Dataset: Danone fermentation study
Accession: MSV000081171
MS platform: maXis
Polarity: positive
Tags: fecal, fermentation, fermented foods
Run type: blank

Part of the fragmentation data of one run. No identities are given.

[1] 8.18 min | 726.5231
strong (>30%): 117.0905 175.1338 723.5855 726.5168
medium (5-30%): 99.0767 101.0939 166.1272 186.1253 195.8065 245.1691 283.2746 313.2059 331.2254 350.9044 383.1754 409.0273 561.3660 685.4344 686.4391 717.5078 723.4421 724.6194

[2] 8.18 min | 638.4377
strong (>30%): 81.0307 87.0443 88.0503 117.0889 161.1312 183.0621 256.1877 261.1712 337.1039 616.2098 636.4543 638.4371
medium (5-30%): 119.0803 162.9047 169.0493 185.0762 228.8991 260.9597 316.2188 327.1974 438.3837 447.3283

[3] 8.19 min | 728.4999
strong (>30%): 728.4983
medium (5-30%): 117.0889 215.1441 726.0250 726.5309
weak (<5%): 81.0304 87.0427 99.0798 115.0760 175.1324 195.1481 233.1712 273.1833 331.2253 337.1035 505.3351 685.4330 718.0234 718.5142 725.4987 725.8450 726.1738

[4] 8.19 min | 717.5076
strong (>30%): 117.0901 175.1290 186.1249 233.1747
medium (5-30%): 81.0306 81.0685 87.0426 99.0784 118.0914 119.0952 166.1410 215.1430 244.1762 291.2271 337.1003 496.3469 505.3280 507.3582 525.8563 603.9374 714.5583 715.4987

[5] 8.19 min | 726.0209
strong (>30%): 99.0790 117.0912 175.1312 233.1730 726.0197
medium (5-30%): 101.0946 117.0621 157.1215 173.1138 215.1403 314.2056 365.1394 425.1972 429.2836 621.4094 677.4557 717.5226 721.6946 723.5912 723.6170 723.8555 724.5131

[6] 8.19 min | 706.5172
strong (>30%): 117.0894 175.1336 365.1368 703.6315
medium (5-30%): 108.0878 115.0756 176.1323 204.1545 233.1748 234.1767 366.1418 385.3273 704.6378
weak (<5%): 99.0786 117.1288 118.0976 137.1041 143.1293 159.1338 184.0727 273.2159 367.1735

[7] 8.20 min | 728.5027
strong (>30%): 728.5010
medium (5-30%): 117.0893 725.8334 726.0250 726.5213
weak (<5%): 81.0307 99.0877 137.1059 175.1338 186.1215 206.1352 233.1782 244.1687 273.1829 291.2139 302.7107 331.2202 337.1022 621.4279 718.5078 725.5009 726.1727

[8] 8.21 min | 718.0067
strong (>30%): 117.0898 175.1315 186.1221
medium (5-30%): 81.0291 87.0429 99.0798 108.0889 119.0972 157.1050 157.1226 215.1450 233.1741 244.1552 271.2121 273.1797 291.2183 292.2350 447.2998 467.3157 488.3256 505.3232 679.4168

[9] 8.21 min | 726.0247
strong (>30%): 87.0425 99.0793 117.0900 175.1318 244.1597 337.1003 722.5855 723.5936 726.0231
medium (5-30%): 79.9477 108.0838 157.1252 159.1365 186.1239 189.0693 233.1709 273.2046 365.1368 371.2375 447.3108 461.0077 621.4158

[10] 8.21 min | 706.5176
strong (>30%): 117.0908 365.1344
medium (5-30%): 85.0905 87.0428 137.1090 159.1442 175.1331 184.0769 204.1538 233.1731 251.1936 262.1990 291.2101 320.2365 338.1102 349.2540 366.1339 465.3411 502.7446 703.5610 703.6309 704.6309

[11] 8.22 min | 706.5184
strong (>30%): 117.0892 175.1293 365.1349
medium (5-30%): 99.0769 115.0746 118.0976 176.1393 184.0738 204.1523 233.1717 262.1936 366.1371 703.6212 704.6474
weak (<5%): 137.1047 146.1054 349.2219 349.2546 407.3024 466.3425 495.2625 582.4172

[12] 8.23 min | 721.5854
strong (>30%): 117.0885 186.1237 233.1678 721.5918
medium (5-30%): 81.0298 99.0796 101.0933 118.0931 157.0954 166.1268 175.1302 215.1421 273.1849 291.2156 309.2488 313.2040 331.2321 337.1001 389.2746 525.3500 680.4578 717.5073
